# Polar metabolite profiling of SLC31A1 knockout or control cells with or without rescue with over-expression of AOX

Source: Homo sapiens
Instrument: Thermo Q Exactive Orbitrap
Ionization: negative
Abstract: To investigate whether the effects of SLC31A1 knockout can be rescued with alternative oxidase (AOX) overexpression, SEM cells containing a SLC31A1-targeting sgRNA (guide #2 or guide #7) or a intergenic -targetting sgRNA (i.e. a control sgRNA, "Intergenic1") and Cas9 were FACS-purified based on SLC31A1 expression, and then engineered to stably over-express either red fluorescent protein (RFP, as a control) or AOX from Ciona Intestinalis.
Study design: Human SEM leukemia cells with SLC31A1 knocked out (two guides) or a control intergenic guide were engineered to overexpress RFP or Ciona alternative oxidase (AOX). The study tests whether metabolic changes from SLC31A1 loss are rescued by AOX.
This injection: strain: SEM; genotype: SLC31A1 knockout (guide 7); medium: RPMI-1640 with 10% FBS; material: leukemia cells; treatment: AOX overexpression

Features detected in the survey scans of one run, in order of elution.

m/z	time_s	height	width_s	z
298.914	894	8.5e4	190	-
417.069	894	1.4e5	97	-
129.019	897	7.9e5	20	-
198.955	897	1.2e5	264	-
377.037	897	8.1e4	17	-
379.053	897	7.9e4	14	-
503.049	900	1.3e5	13	1
228.999	902	1.1e5	16	-
141.002	903	1.5e5	20	-
382.966	903	7.3e4	25	1
335.008	908	1.3e5	22	1
479.069	909	1.4e5	39	-
129.020	910	7.4e5	6	-
127.004	928	4.4e5	20	-
363.978	928	1.1e5	17	-
231.975	929	8.2e4	17	-
75.009	930	3.7e5	8	-
166.055	934	1.1e5	341	-
406.903	942	1.6e5	174	-
89.025	944	7.9e5	45	-
129.020	944	7.9e5	22	-
128.036	944	6.3e5	30	-
127.004	944	4.1e5	8	-
381.989	945	1.1e5	14	1
127.004	953	4.2e5	16	-
96.978	953	1.1e5	14	-
89.025	956	6.5e5	23	-
80.965	956	5.4e5	36	-
91.022	956	4.5e5	39	-
154.948	959	2.9e5	174	-
75.009	964	3.7e5	8	-
533.059	964	7.8e4	19	-
127.004	966	3.7e5	12	-
75.009	972	3.6e5	17	-
128.035	973	5.3e5	20	-
232.925	973	1.4e5	116	-
173.958	973	8.1e4	151	-
89.024	976	6.0e5	6	-
172.958	978	7.1e5	226	-
328.926	978	2.4e5	167	-
91.022	983	4.2e5	14	-
357.011	985	8.9e4	17	-
89.024	989	6.1e5	14	-
80.965	989	5.1e5	16	-
91.022	989	4.3e5	5	-
127.004	989	3.6e5	14	-
128.035	990	5.1e5	11	-
129.020	995	6.6e5	16	-
89.024	995	6.1e5	9	-
91.022	995	4.2e5	9	-
75.009	1003	3.8e5	44	-
395.969	1004	2.1e5	39	-
129.020	1005	6.0e5	9	-
250.948	1005	1.8e5	170	-
127.004	1006	3.4e5	9	-
89.024	1009	6.3e5	9	-
129.020	1009	6.2e5	6	-
80.965	1009	5.0e5	27	-
154.960	1012	1.1e5	150	-
314.887	1012	1.1e5	126	-
89.025	1015	6.2e5	11	-
127.004	1017	3.3e5	6	-
127.004	1022	3.3e5	36	-
99.009	1033	3.5e5	25	-
75.009	1033	3.2e5	8	-
172.971	1042	1.3e5	167	-
254.919	1047	1.3e5	76	-
204.914	1047	1.0e5	76	-
94.993	1050	2.9e5	137	-
89.025	1051	6.0e5	54	-
105.019	1051	2.1e5	46	-
244.906	1053	1.1e5	38	-
310.878	1053	8.9e4	20	-
350.871	1053	8.4e4	10	-
80.012	1059	1.1e6	6	-
80.965	1059	5.1e5	142	-
129.031	1061	8.1e4	256	-
838.399	1062	1.2e5	6	-
754.422	1062	8.9e4	9	-
156.909	1064	1.2e5	12	-
803.075	1064	1.1e5	7	-
944.030	1065	1.8e5	7	-
188.948	1065	1.2e5	6	-
878.715	1065	1.1e5	7	-
825.399	1065	8.9e4	9	-
865.733	1065	8.3e4	6	-
634.301	1065	7.0e4	4	-
82.975	1067	5.7e5	7	-
163.016	1067	1.9e5	6	-
873.720	1067	1.8e5	4	-
211.953	1067	1.6e5	6	-
162.953	1068	3.9e5	9	-
191.951	1068	9.5e4	6	-
719.100	1068	9.3e4	7	-
408.857	1068	9.0e4	6	-
439.864	1068	7.7e4	6	-
562.803	1068	7.4e4	6	-
412.887	1068	7.0e4	9	-
248.895	1069	1.2e5	13	-
180.927	1070	4.3e5	28	-
